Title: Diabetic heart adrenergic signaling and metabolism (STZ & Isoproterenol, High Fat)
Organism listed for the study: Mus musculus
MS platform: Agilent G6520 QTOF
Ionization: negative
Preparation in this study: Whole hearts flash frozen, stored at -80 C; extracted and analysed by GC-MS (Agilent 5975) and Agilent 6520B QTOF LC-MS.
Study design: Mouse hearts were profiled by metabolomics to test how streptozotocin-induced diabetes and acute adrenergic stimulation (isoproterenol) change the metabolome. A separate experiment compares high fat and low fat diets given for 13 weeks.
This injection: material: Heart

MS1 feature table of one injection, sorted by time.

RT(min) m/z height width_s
16.51 513.292 1.0e3 15
16.51 176.899 9.5e2 11
16.51 280.096 9.3e2 9
16.52 388.134 1.2e3 53
16.54 297.824 1.2e3 104
16.54 255.234 1.1e3 22
16.56 617.345 1.0e3 13
16.56 465.250 9.4e2 21
16.56 311.905 8.1e2 15
16.57 515.288 1.4e3 16
16.57 146.029 7.8e2 33
16.57 404.228 7.5e2 19
16.59 476.330 1.3e3 13
16.59 477.273 1.2e3 12
16.59 326.025 8.6e2 14
16.59 446.247 8.2e2 25
16.61 270.908 8.5e2 13
16.61 275.104 8.3e2 27
16.61 958.241 8.2e2 12
16.61 331.101 7.2e2 11
16.61 195.033 7.1e2 55
16.62 116.955 1.4e3 37
16.62 294.891 9.6e2 28
16.62 341.033 7.9e2 34
16.64 490.289 1.4e3 34
16.64 513.297 1.2e3 67
16.64 506.306 7.1e2 16
16.65 532.319 8.6e2 8
16.65 390.132 7.4e2 37
16.67 274.882 1.1e3 98
16.67 432.265 1.0e3 9
16.67 304.171 8.0e2 65
16.70 473.279 1.7e3 14
16.70 476.334 1.5e3 91
16.70 504.301 1.2e3 12
16.70 530.315 1.0e3 13
16.70 472.256 8.6e2 18
16.70 290.907 8.5e2 10
16.70 270.901 7.8e2 7
16.70 607.374 7.1e2 26
16.72 474.273 8.0e2 16
16.75 450.309 1.1e3 11
16.75 347.091 1.1e3 18
16.75 329.095 8.7e2 81
16.75 257.820 8.2e2 20
16.75 341.035 7.5e2 36
16.75 259.982 6.9e2 17
16.77 255.232 1.1e3 17
16.77 637.351 9.7e2 7
16.77 326.029 7.5e2 12
16.79 249.036 1.6e3 17
16.79 176.901 1.1e3 10
16.79 418.237 9.3e2 12
16.79 365.226 9.0e2 30
16.79 403.001 8.0e2 86
16.79 256.959 7.3e2 15
16.79 316.066 7.1e2 25
16.80 477.287 8.9e2 13
16.82 250.984 1.2e3 8
16.84 959.975 1.5e3 288
16.84 326.024 7.9e2 14
16.84 471.266 7.3e2 32
16.84 248.975 7.0e2 20
16.85 444.243 1.4e3 220
16.85 491.263 1.3e3 13
16.85 347.095 1.3e3 103
16.85 529.289 9.1e2 25
16.87 607.382 7.1e2 17
16.89 364.240 1.4e3 78
16.89 293.893 1.0e3 59
16.89 263.010 9.5e2 26
16.89 499.283 8.4e2 19
16.89 276.053 8.1e2 10
16.90 465.254 1.1e3 5
16.90 502.277 7.0e2 5
16.92 294.890 7.9e2 15
16.92 230.918 7.4e2 33
16.94 505.285 1.2e3 4
16.94 459.309 9.9e2 6
16.95 195.909 7.7e2 53
16.95 257.822 7.6e2 33
16.95 1005.010 6.8e2 97
16.97 637.350 8.7e2 22
16.97 472.253 8.5e2 62
16.97 331.107 8.1e2 15
16.99 462.274 1.7e3 118
16.99 419.279 8.8e2 28
17.00 517.285 1.2e3 15
17.00 459.303 9.2e2 7
17.00 711.941 6.9e2 190
17.02 327.021 1.7e3 53
17.02 486.253 1.0e3 26
17.04 501.268 1.5e3 51
17.04 958.237 8.9e2 12
17.04 259.923 7.4e2 38
17.04 529.296 7.4e2 4
17.05 418.239 1.1e3 21
17.05 502.261 7.9e2 20
17.05 472.262 7.6e2 9
17.05 485.265 7.5e2 13
17.05 448.271 7.1e2 8
17.07 249.039 1.5e3 55
17.07 321.197 7.7e2 74
17.07 406.248 7.3e2 21
17.07 532.315 7.2e2 23
17.09 475.292 9.0e2 10
17.10 432.267 1.1e3 58
17.10 249.036 1.1e3 9
17.10 365.230 8.1e2 12
17.10 176.903 7.8e2 9
17.12 257.928 1.1e3 11
17.12 263.006 1.0e3 7
17.12 132.989 7.3e2 17
17.14 327.025 1.3e3 10
17.14 161.844 1.1e3 55
17.14 196.995 7.4e2 37
17.15 116.959 1.3e3 8
17.15 326.026 8.1e2 11
17.15 162.840 7.9e2 38
17.15 531.296 7.7e2 43
17.17 515.288 1.3e3 45
17.17 1122.018 7.1e2 97
17.17 197.809 7.1e2 42
17.17 208.071 6.9e2 57
17.19 276.051 9.7e2 38
17.19 347.212 8.7e2 71
17.19 261.129 8.3e2 15
17.19 460.232 6.9e2 10
17.20 211.080 1.0e3 54
17.22 270.904 1.1e3 19
17.22 505.284 1.0e3 10
17.22 637.344 7.6e2 6
17.24 174.959 1.7e3 41
17.24 388.137 1.1e3 17
17.24 517.279 8.6e2 13
17.24 370.870 8.5e2 52
17.24 671.336 7.1e2 34
17.25 450.315 1.4e3 87
17.25 448.277 1.0e3 16
17.25 255.824 9.5e2 21
17.25 255.235 9.2e2 20
17.25 404.231 8.0e2 43
17.27 617.349 1.3e3 264
17.27 299.822 8.4e2 74
17.27 603.961 8.3e2 101
17.27 177.035 6.9e2 13
17.30 501.266 1.4e3 10
17.30 233.048 1.2e3 6
17.30 331.104 6.9e2 12
17.32 637.356 8.0e2 13
17.32 317.100 7.0e2 31
17.33 529.285 8.7e2 16
17.33 939.002 7.0e2 17
17.35 477.267 1.0e3 21
17.37 476.333 1.7e3 27
17.37 365.227 9.0e2 34
17.37 255.231 8.0e2 9
17.37 431.270 7.7e2 6
17.37 671.333 7.0e2 10
17.38 311.905 8.7e2 50
17.40 501.270 1.4e3 40
17.40 693.971 7.3e2 86
17.40 531.300 7.2e2 12
17.42 959.975 1.2e3 184
17.42 233.042 1.1e3 9
17.42 475.297 9.4e2 32
17.42 255.235 8.8e2 21
17.43 339.036 1.5e3 69
17.43 329.092 7.6e2 8
17.45 289.911 1.2e3 38
17.45 174.989 8.7e2 14
17.45 177.039 8.4e2 41
17.45 499.275 7.8e2 8
17.47 532.316 9.7e2 17
17.47 341.033 7.8e2 20
17.47 493.252 7.3e2 6
17.48 491.269 1.5e3 22
17.48 299.822 8.2e2 78
17.48 502.269 7.9e2 11
17.48 248.976 7.1e2 12
17.50 116.958 1.3e3 19
17.50 283.265 9.5e2 57
17.50 465.260 9.2e2 6
17.52 326.026 7.5e2 7
17.52 329.097 7.5e2 13
17.53 388.132 9.9e2 35
17.53 441.140 7.1e2 10
17.55 174.060 1.0e3 161
17.55 235.925 7.1e2 31
17.55 219.848 7.0e2 39
17.57 274.051 1.6e3 8
17.57 504.302 1.4e3 54
17.57 132.987 7.5e2 22
17.57 141.018 7.5e2 43
17.58 156.947 1.5e3 124
17.58 459.309 1.0e3 14
17.58 276.056 8.3e2 14
17.60 464.279 7.6e2 14
17.62 209.936 1.3e3 145
17.62 327.027 1.2e3 16
17.62 233.048 1.1e3 9
17.63 513.299 1.1e3 34
17.63 517.284 9.7e2 30
17.63 445.272 7.6e2 5
17.63 289.066 7.4e2 9
17.63 256.962 7.3e2 26
17.63 938.993 7.3e2 20
17.65 473.279 1.6e3 78
17.65 275.107 9.4e2 34
17.65 441.130 6.9e2 15
17.67 490.291 1.3e3 70
17.67 582.367 8.4e2 23
17.67 436.285 7.1e2 8
17.68 116.956 1.4e3 9
17.68 283.268 8.1e2 17
17.72 391.253 7.1e2 16
17.72 248.049 6.9e2 7
17.73 448.273 9.3e2 12
17.75 477.266 1.2e3 16
17.75 529.290 8.7e2 21
17.77 423.277 1.4e3 175
17.77 195.811 7.2e2 33
17.78 476.337 1.5e3 39
17.78 460.234 8.1e2 11
17.80 364.240 1.2e3 89
17.80 271.100 8.5e2 11
17.82 499.283 7.8e2 17
17.83 270.906 1.1e3 8
17.83 255.234 9.7e2 6
17.83 532.320 8.8e2 38
17.85 257.926 1.2e3 62
17.85 432.266 8.7e2 40
17.85 1122.019 8.3e2 155
17.85 257.820 7.2e2 14
17.87 161.843 1.2e3 67
17.87 312.910 1.2e3 9
17.87 235.924 8.7e2 56
17.88 327.022 1.6e3 23
17.88 450.314 1.5e3 33
17.88 517.280 8.5e2 7
17.90 501.269 1.5e3 73
17.90 155.949 1.3e3 52
17.90 250.982 1.3e3 60
17.91 293.893 1.5e3 88
17.91 409.283 7.9e2 48
17.91 346.880 7.9e2 80
17.91 388.138 7.6e2 17
17.93 255.824 7.9e2 13
17.93 365.223 7.5e2 27
17.95 361.187 8.4e2 46
17.95 525.343 7.6e2 8
17.95 671.342 7.0e2 7
17.96 370.869 9.5e2 44
17.96 459.305 8.1e2 7
17.96 607.380 7.4e2 56
17.96 391.247 7.2e2 10
17.98 515.287 1.3e3 76
17.98 290.908 1.3e3 95
17.98 491.272 1.2e3 30
17.98 259.925 9.7e2 14
17.98 404.230 7.4e2 10
18.00 418.234 9.3e2 18
18.00 270.900 8.8e2 19
18.01 263.008 1.1e3 88
18.01 339.039 1.0e3 8
18.01 464.281 9.9e2 9
18.01 828.992 9.8e2 90
18.01 637.352 9.1e2 37
18.01 365.891 9.0e2 59
18.01 276.050 8.9e2 14
18.03 321.196 7.7e2 10
18.03 446.239 7.0e2 10
18.05 473.279 1.5e3 23
18.05 176.048 1.3e3 25
18.05 470.258 1.0e3 42
18.06 274.882 1.6e3 96
18.06 294.892 1.2e3 92
18.08 160.844 8.4e2 41
18.08 486.256 7.8e2 31
18.08 196.996 7.5e2 18
18.10 174.958 1.8e3 59
18.10 423.279 1.4e3 32
18.10 289.911 1.3e3 41
18.10 176.901 8.8e2 24
18.10 255.236 8.2e2 5
18.10 671.336 7.0e2 63
18.10 591.335 6.9e2 15
18.11 491.267 1.3e3 27
18.11 502.264 7.0e2 8
18.13 249.039 1.1e3 54
18.13 259.922 1.0e3 34
18.13 195.033 7.5e2 23
18.15 450.315 1.4e3 40
18.15 174.060 7.9e2 14
18.15 546.319 7.0e2 52
18.15 380.910 6.9e2 19
18.16 339.037 1.1e3 19
18.16 504.300 1.1e3 16
18.16 475.296 8.1e2 13
18.16 276.049 7.5e2 9
18.18 289.059 8.5e2 10
18.18 485.267 7.1e2 18
18.20 490.298 1.1e3 6
18.20 112.990 1.0e3 8
18.20 431.278 7.9e2 50
18.20 260.921 7.5e2 50
18.20 195.908 6.9e2 20
18.21 635.355 1.2e3 18
18.21 476.330 1.1e3 8
18.21 448.271 8.6e2 20
18.21 276.223 7.0e2 11
18.23 432.270 8.3e2 14
18.23 991.953 7.6e2 155
18.25 274.052 1.7e3 15
18.25 253.021 1.1e3 24
18.25 459.307 1.0e3 27
18.25 475.301 1.0e3 9
18.25 444.247 9.8e2 6
18.25 370.871 9.6e2 41
18.25 326.029 7.5e2 24
18.26 477.272 1.2e3 30
18.26 347.093 1.1e3 36
18.26 275.111 1.1e3 12
18.28 263.113 1.7e3 15
18.28 418.239 1.0e3 17
18.30 416.274 1.1e3 42
18.31 475.295 8.8e2 26
18.31 499.276 7.8e2 22
18.31 529.294 7.8e2 20
18.33 155.947 1.1e3 34
18.33 290.910 1.0e3 8
18.35 255.234 1.1e3 19
18.35 278.156 7.5e2 7
18.35 388.134 7.3e2 33
18.35 277.125 7.1e2 8
18.36 530.322 1.3e3 105
18.36 403.002 7.7e2 22
18.36 472.255 7.3e2 18
18.38 513.290 8.6e2 7
18.40 312.907 1.6e3 109
18.40 219.087 1.1e3 11
18.40 517.285 9.1e2 53
18.40 335.906 7.9e2 36
18.40 321.196 7.8e2 22
18.41 327.022 1.4e3 20
18.41 728.153 1.4e3 11
18.41 261.126 8.9e2 16
18.41 603.960 7.9e2 42
18.41 474.282 7.0e2 20
18.43 297.824 1.0e3 15
18.43 532.310 8.0e2 11
18.43 474.272 7.1e2 16
18.45 205.073 1.7e3 12
18.45 404.230 8.7e2 14
18.45 177.038 7.1e2 9
18.45 603.967 7.1e2 16
18.45 276.052 7.0e2 12
18.46 462.272 1.7e3 24
18.46 339.037 1.3e3 18
18.46 352.860 8.2e2 77
18.46 540.055 7.8e2 16
18.48 274.055 1.5e3 23
18.48 257.929 1.2e3 9
18.48 189.078 9.7e2 11
18.48 499.284 7.8e2 28
18.50 116.957 1.3e3 16
18.50 136.895 1.1e3 11
18.51 476.338 1.4e3 35
18.51 418.240 1.1e3 26
18.51 311.905 1.1e3 61
18.53 366.889 1.8e3 101
18.53 327.025 1.2e3 11
18.53 290.910 1.1e3 10
18.54 111.009 1.3e3 8
18.54 423.275 1.2e3 15
18.54 448.275 9.8e2 8
18.56 257.926 1.1e3 5
18.56 249.044 9.6e2 10
18.56 505.281 8.8e2 20
18.56 259.923 8.4e2 31
18.56 195.035 7.2e2 19
18.58 309.103 1.5e3 12
18.58 532.320 7.9e2 6
18.58 217.102 7.8e2 5
18.58 192.068 7.1e2 9
18.58 325.166 7.1e2 8
18.59 177.040 1.1e3 22
18.59 176.048 1.1e3 20
18.59 191.058 1.1e3 10
18.59 161.047 1.0e3 8
18.59 828.991 8.3e2 45
18.61 145.053 1.3e3 8
18.61 399.104 1.1e3 9
18.61 504.303 8.9e2 6
18.61 432.265 7.5e2 10
18.64 147.033 9.6e2 4
18.64 255.239 7.0e2 4
18.66 503.285 1.6e3 16
18.69 136.899 7.8e2 11
18.69 278.162 7.5e2 9
